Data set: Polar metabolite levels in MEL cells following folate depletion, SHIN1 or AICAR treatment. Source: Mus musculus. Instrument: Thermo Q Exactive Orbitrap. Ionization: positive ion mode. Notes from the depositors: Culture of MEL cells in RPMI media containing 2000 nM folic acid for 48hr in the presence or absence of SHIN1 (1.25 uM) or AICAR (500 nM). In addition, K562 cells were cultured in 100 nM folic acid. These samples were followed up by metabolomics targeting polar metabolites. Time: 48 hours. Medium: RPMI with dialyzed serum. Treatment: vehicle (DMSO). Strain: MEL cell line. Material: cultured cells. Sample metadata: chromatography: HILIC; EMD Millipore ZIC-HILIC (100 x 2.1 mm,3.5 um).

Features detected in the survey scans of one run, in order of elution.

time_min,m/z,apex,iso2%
2.29,368.119,3.9e5,-
2.29,359.291,3.6e5,-
2.29,388.099,3.1e5,-
2.29,328.114,2.8e5,-
2.29,298.104,2.8e5,-
2.29,294.119,2.7e5,-
2.29,330.130,2.3e5,-
2.32,139.014,1.6e6,-
2.32,157.025,1.4e6,-
2.32,648.630,1.4e6,-
2.32,186.053,8.8e5,-
2.32,157.050,8.5e5,-
2.32,299.088,4.3e5,-
2.32,358.208,3.8e5,-
2.32,286.104,3.7e5,-
2.32,262.129,2.9e5,-
2.32,261.131,2.2e5,-
2.34,259.022,1.7e6,-
2.34,466.137,7.7e5,-
2.34,212.128,6.6e5,-
2.34,147.065,4.9e5,-
2.34,731.578,3.8e5,-
2.34,764.523,3.6e5,-
2.34,198.132,3.3e5,-
2.34,293.098,2.9e5,-
2.34,83.067,2.9e5,-
2.34,471.092,2.5e5,-
2.37,115.039,1.8e6,-
2.37,463.106,1.3e6,-
2.37,234.156,4.5e5,-
2.37,246.207,2.7e5,-
2.37,379.099,2.6e5,-
2.37,278.123,2.3e5,-
2.39,217.105,9.3e5,-
2.39,188.064,7.2e5,-
2.39,196.061,6.7e5,-
2.39,153.103,6.3e5,-
2.39,245.063,5.7e5,-
2.39,703.546,4.5e5,-
2.39,171.029,4.0e5,-
2.39,140.034,3.9e5,-
2.41,100.076,1.9e6,-
2.41,172.061,1.7e6,-
2.41,212.150,1.0e6,-
2.41,331.114,8.9e5,-
2.41,87.052,7.6e5,-
2.41,182.056,7.4e5,-
2.41,333.093,6.3e5,-
2.41,348.093,6.3e5,-
2.41,305.051,5.5e5,-
2.41,103.039,5.2e5,-
2.41,167.118,5.0e5,-
2.41,769.593,4.5e5,-
2.41,176.092,4.0e5,-
2.41,801.620,3.9e5,-
2.41,331.078,3.4e5,-
2.41,736.577,3.4e5,-
2.41,233.066,3.0e5,-
2.41,284.076,2.9e5,-
2.44,241.204,7.8e5,-
2.44,206.103,5.7e5,-
2.44,211.145,4.3e5,-
2.44,188.092,3.8e5,-
2.44,797.625,2.9e5,-
2.44,233.114,2.6e5,-
2.44,273.145,2.3e5,-
2.44,324.129,4.4e5,-
2.46,258.109,1.3e6,-
2.46,272.088,1.2e6,-
2.46,195.077,1.2e6,-
2.46,227.139,1.1e6,-
2.46,174.076,1.0e6,-
2.46,257.113,7.0e5,-
2.46,195.040,6.3e5,-
2.46,146.045,5.1e5,-
2.46,324.081,5.1e5,-
2.46,343.114,4.5e5,-
2.46,170.081,3.7e5,-
2.46,186.076,3.7e5,-
2.46,870.695,3.2e5,-
2.46,321.093,3.0e5,-
2.46,465.140,2.8e5,-
2.46,252.098,2.5e5,-
2.46,110.043,2.2e5,-
2.47,307.114,3.0e5,-
2.49,360.363,2.0e6,-
2.49,308.098,1.6e6,-
2.49,139.087,1.3e6,-
2.49,169.134,1.3e6,-
2.49,270.109,1.3e6,-
2.49,799.671,7.4e5,-
2.49,222.088,7.4e5,-
2.49,263.076,5.7e5,-
2.49,300.119,5.7e5,-
2.49,288.119,4.5e5,-
2.49,294.082,4.5e5,-
2.49,174.040,4.5e5,-
2.49,172.134,4.4e5,-
2.49,200.068,4.2e5,-
2.49,233.077,4.2e5,-
2.49,726.543,3.8e5,-
2.49,201.040,3.7e5,-
2.49,88.076,3.7e5,-
2.49,166.061,3.6e5,-
2.49,313.103,3.2e5,-
2.49,708.545,2.9e5,-
2.49,285.072,2.7e5,-
2.49,271.056,2.6e5,-
2.49,348.104,2.4e5,-
2.49,316.066,2.3e5,-
2.49,252.144,2.2e5,-
2.51,175.072,1.6e6,-
2.51,815.694,6.9e5,-
2.51,190.108,6.4e5,-
2.51,143.045,5.0e5,-
2.51,178.087,4.9e5,-
2.51,124.076,3.8e5,-
2.51,174.113,3.7e5,-
2.51,144.029,3.5e5,-
2.51,185.045,3.4e5,-
2.51,172.024,3.3e5,-
2.51,358.125,3.3e5,-
2.51,249.040,3.2e5,-
2.51,270.098,3.1e5,-
2.51,194.056,2.8e5,-
2.51,303.045,2.6e5,-
2.51,770.568,2.6e5,-
2.51,339.140,2.6e5,-
2.54,148.061,1.8e6,-
2.54,182.093,1.0e6,-
2.54,244.043,6.6e5,-
2.54,116.034,6.3e5,-
2.54,172.097,5.1e5,-
2.54,140.071,4.9e5,-
2.54,192.051,4.6e5,-
2.54,149.071,4.4e5,-
2.54,208.072,3.0e5,-
2.54,156.030,3.0e5,-
2.54,222.061,2.5e5,-
2.56,145.076,1.0e6,-
2.56,198.053,9.7e5,-
2.56,95.060,5.8e5,-
2.56,182.045,5.5e5,-
2.56,326.145,4.7e5,-
2.56,256.065,4.0e5,-
2.56,113.023,3.7e5,-
2.56,337.124,3.5e5,-
2.56,754.537,3.4e5,-
2.56,195.085,3.4e5,-
2.56,302.135,3.1e5,-
2.56,128.071,3.0e5,-
2.56,370.135,2.4e5,-
2.56,263.088,2.4e5,-
2.56,341.116,2.1e5,-
2.58,333.335,2.0e6,-
2.58,282.119,1.1e6,-
2.58,212.103,7.1e5,-
2.58,168.066,4.7e5,-
2.58,156.139,4.2e5,-
2.61,198.077,1.3e6,-
2.61,249.061,1.1e6,-
2.61,307.069,7.1e5,-
2.61,208.082,6.1e5,-
2.61,309.129,3.9e5,-
2.61,312.326,3.9e5,-
2.61,281.106,2.9e5,-
2.61,258.125,2.7e5,-
2.63,251.088,5.6e5,-
2.63,256.043,4.9e5,-
2.63,248.113,4.5e5,-
2.63,330.066,3.3e5,-
2.63,132.066,3.1e5,-
2.63,134.045,3.1e5,-
2.63,216.070,2.9e5,-
2.66,127.044,1.4e6,-
2.66,138.092,6.6e5,-
2.66,91.717,4.9e5,-
2.66,787.667,4.9e5,-
2.66,266.114,3.7e5,-
2.66,348.083,2.9e5,-
2.66,267.098,2.2e5,-
2.66,354.239,2.2e5,-
2.68,183.113,8.2e5,-
2.68,107.061,4.2e5,-
2.68,124.087,3.2e5,-
2.68,724.528,3.0e5,-
2.68,114.032,2.5e5,-
2.68,349.087,2.5e5,-
2.68,114.055,2.4e5,-
2.70,229.119,1.8e6,-
2.70,149.032,1.5e6,-
2.70,197.092,1.5e6,-
2.70,271.043,1.3e6,-
2.70,304.300,1.2e6,-
2.70,121.061,8.9e5,-
2.70,96.021,7.2e5,-
2.70,259.129,4.4e5,-
2.70,275.076,3.6e5,-
2.70,816.645,3.6e5,-
2.70,379.087,3.0e5,-
